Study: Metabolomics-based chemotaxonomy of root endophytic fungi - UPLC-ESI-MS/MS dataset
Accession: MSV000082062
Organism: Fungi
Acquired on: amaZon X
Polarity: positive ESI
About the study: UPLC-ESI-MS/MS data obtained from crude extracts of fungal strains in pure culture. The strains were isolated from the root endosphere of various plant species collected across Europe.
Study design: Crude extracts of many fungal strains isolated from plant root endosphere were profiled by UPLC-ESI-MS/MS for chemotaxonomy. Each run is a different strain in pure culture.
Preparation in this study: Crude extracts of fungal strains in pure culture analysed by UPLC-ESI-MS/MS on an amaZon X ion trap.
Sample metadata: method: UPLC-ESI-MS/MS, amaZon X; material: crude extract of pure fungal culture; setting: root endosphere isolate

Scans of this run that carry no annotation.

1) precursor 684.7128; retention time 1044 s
**below 5%** 284.9677	357.0770	324.9540	358.9704	393.3298	360.8069	359.9932	361.1909	682.4882	361.8067	359.7728	666.5724	679.3880	359.4205	680.5856	681.5229
**5-25%** 355.0490	431.0195	356.0661	268.9429
**above 25% of base peak** 429.0531	430.0550

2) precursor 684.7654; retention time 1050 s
**below 5%** 358.9529	284.9514	361.2218	324.9732	359.9790	359.2051	374.9012	357.1548	667.6315	657.7423	393.4041	362.4377	428.3044	375.9572	295.0181
**5-25%** 355.0548	431.0088	356.0089	268.9407	666.6996
**above 25% of base peak** 429.0331	430.0604

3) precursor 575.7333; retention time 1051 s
**5-25%** 313.2221	391.2774	558.2245	251.0726	432.8364	195.1370	556.4539	535.1735	571.0540	529.2614	555.8594
**above 25% of base peak** 533.3259	531.2430	326.1479	552.6205	534.2330	319.2418	461.3931	518.0836	558.6038	557.3176	530.9476

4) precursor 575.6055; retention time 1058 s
**above 25% of base peak** 531.3059	559.4333	533.1634	251.2365	326.1651	554.7325	555.5407	461.2838	211.1244	462.2854	533.3676	319.1950	558.5104	573.4534	555.8190	557.5286	556.9662	553.7690	552.4536	552.1113	529.0907	553.1447

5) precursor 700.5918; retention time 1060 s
**below 5%** 646.5831	282.2744	400.4067	424.3286	647.5605	680.7357	634.4881
**5-25%** 664.6041	665.6294	682.9313
**above 25% of base peak** 682.6387	683.5863

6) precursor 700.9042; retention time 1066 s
**below 5%** 682.9486	646.5865	282.2929	647.6061	665.7629	694.5533	634.6208	300.3529	424.3415	442.3923	400.3557	382.3319
**5-25%** 664.6237	684.5715	665.5896	683.7147
**above 25% of base peak** 682.6606	683.5521

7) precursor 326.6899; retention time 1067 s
**5-25%** 308.0485	167.1469	301.8281	261.8365	225.8356	308.8031	294.1807	321.8135	269.9902	284.8970	301.2094	183.1464	298.8971	302.9338	234.0528
**above 25% of base peak** 187.1960	304.8216	319.0844

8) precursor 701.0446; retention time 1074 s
**below 5%** 646.5963	647.5865	666.5715	634.5829	664.2483	442.3682	684.1351
**5-25%** 664.6268	682.8748	684.5980	665.6133	282.3274
**above 25% of base peak** 682.6229	683.5411

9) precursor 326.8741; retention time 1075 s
**5-25%** 314.9285
**above 25% of base peak** 307.1978	309.1108	307.8592	283.1469	226.8995	266.0829	244.9615	303.8484	244.7615	163.1780	247.8341	176.8969	310.0901	224.9281	304.7709	292.3343	290.0845	272.1472	285.2719	261.0214	170.0850

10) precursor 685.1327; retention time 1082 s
**below 5%** 668.5900	284.9261	664.8901	683.4642	359.8891	426.3856	669.2589	648.6825	357.0301	605.8999	360.9671	487.7405	364.9293
**5-25%** 430.0350	355.0252	431.0070	667.6346	667.4061	356.0146	359.0184
**above 25% of base peak** 429.0517	666.6073

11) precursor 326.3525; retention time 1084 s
**5-25%** 308.7570	302.7174	246.8976	177.0528	155.0531	263.8033	301.7405	307.1592	242.2409	308.1490	280.2612	290.9286	303.7664	233.9693	324.2722	244.8662	283.7756	284.7745
**above 25% of base peak** 186.1892	304.7042	236.8880	309.2413

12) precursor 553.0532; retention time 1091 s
**5-25%** 362.8761	523.4102	455.2337	494.3176	491.9157	493.5846	522.7344	491.2516	523.9061	494.7686	492.4625	493.0872	492.1522	502.1361	475.7832	472.8570	523.6435	474.4087	495.3885	535.0623	524.5110
**above 25% of base peak** 361.8683
